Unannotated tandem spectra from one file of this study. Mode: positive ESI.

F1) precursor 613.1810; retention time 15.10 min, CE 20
[178.2279] 3
[189.0323] 4
[255.0535] 4
[257.0688] 2
[260.7679] 2
[279.7859] 2
[299.0785] 2
[308.0909] 6
[355.0696] 8
[377.2920] 2
[415.0914] 21
[437.1122] 3
[437.1477] 100
[462.6549] 2
[544.0139] 2

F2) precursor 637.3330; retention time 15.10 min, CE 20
[59.9814] 7
[84.0809] 10
[128.9568] 5
[182.7854] 6
[215.9945] 7
[217.0145] 7
[309.9050] 7
[443.2906] 26
[444.0868] 6
[460.8899] 7
[482.5457] 8
[522.5009] 6
[564.3160] 8
[575.2824] 7
[637.3335] 100

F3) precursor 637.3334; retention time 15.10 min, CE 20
[84.0811] 6
[88.9939] 5
[112.1022] 5
[134.9613] 6
[151.8899] 5
[158.8443] 6
[177.0358] 6
[244.1943] 3
[349.0306] 3
[443.2914] 34
[461.2225] 5
[545.1336] 5
[565.1662] 7
[637.3340] 100

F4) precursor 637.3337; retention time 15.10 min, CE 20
[57.9868] 7
[66.9664] 4
[107.1113] 6
[162.8113] 7
[182.9695] 4
[189.1908] 7
[197.8869] 4
[299.0671] 7
[315.7853] 7
[316.0955] 6
[332.4089] 4
[422.8066] 6
[443.2903] 26
[506.0058] 7
[553.7657] 6
[628.4275] 7
[637.3344] 100

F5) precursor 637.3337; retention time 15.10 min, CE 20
[64.0530] 4
[65.0244] 4
[73.9204] 6
[81.0902] 4
[84.8781] 6
[91.8937] 5
[211.1571] 7
[216.2674] 6
[297.8724] 6
[340.0528] 6
[349.7763] 6
[356.8014] 5
[378.3816] 6
[409.0789] 6
[443.2907] 20
[447.9050] 7
[448.1732] 6
[448.2128] 6
[524.1542] 7
[591.3305] 8
[624.9227] 6
[637.3338] 100

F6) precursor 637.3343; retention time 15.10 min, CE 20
[58.9199] 4
[102.9325] 5
[112.8826] 4
[118.1313] 3
[122.9325] 6
[178.2249] 15
[343.7503] 5
[361.0908] 5
[443.2910] 30
[527.6508] 5
[592.2975] 5
[637.3333] 100

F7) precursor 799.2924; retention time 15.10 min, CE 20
[52.0116] 4
[76.0219] 4
[82.0744] 6
[168.0757] 7
[239.9051] 5
[267.2562] 6
[277.7807] 7
[341.0911] 12
[359.1011] 15
[397.2462] 6
[401.1127] 65
[406.0477] 6
[411.0790] 6
[411.2057] 23
[419.1226] 100
[426.2776] 7
[429.2158] 28
[437.0997] 7
[437.1345] 16
[447.2281] 12
[550.7035] 6
[587.2378] 23
[678.7690] 6

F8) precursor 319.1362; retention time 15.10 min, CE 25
[56.9642] 1
[112.9906] 1
[131.0011] 2
[236.0226] 2
[239.0589] 4
[240.0623] 1
[254.0323] 1
[255.8745] 1
[257.0695] 2
[261.1308] 10
[277.0743] 2
[295.0851] 3
[296.0892] 1
[319.1361] 100

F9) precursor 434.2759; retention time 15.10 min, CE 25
[61.0684] 3
[173.1319] 5
[202.2026] 2
[209.1536] 17
[237.1483] 8
[247.0148] 3
[255.1591] 5
[258.1124] 8
[259.0939] 8
[276.0400] 24
[277.0372] 5
[308.0251] 3
[318.0518] 6
[319.0652] 6
[324.2232] 3
[334.1714] 3
[354.1809] 4
[402.7985] 3
[434.2744] 100

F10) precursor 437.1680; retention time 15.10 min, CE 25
[131.0489] 3
[257.0706] 3
[261.1109] 3
[261.1467] 3
[303.0743] 2
[331.0692] 4
[378.1542] 100
[437.1720] 2

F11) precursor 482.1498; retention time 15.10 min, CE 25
[131.0494] 3
[189.0549] 19
[203.0707] 19
[239.0596] 4
[257.0703] 3
[262.0389] 9
[277.0383] 3
[277.0753] 54
[280.0499] 6
[295.0494] 4
[295.0857] 98
[306.1328] 6
[313.0961] 5
[318.1020] 4
[352.1071] 2
[357.1234] 2
[365.0875] 3
[382.1335] 4
[464.1377] 3
[482.1492] 100

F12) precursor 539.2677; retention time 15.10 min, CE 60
[178.2271] 3
[438.2399] 2
[481.2623] 8
[482.2653] 100

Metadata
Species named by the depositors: Homo sapiens
Dataset: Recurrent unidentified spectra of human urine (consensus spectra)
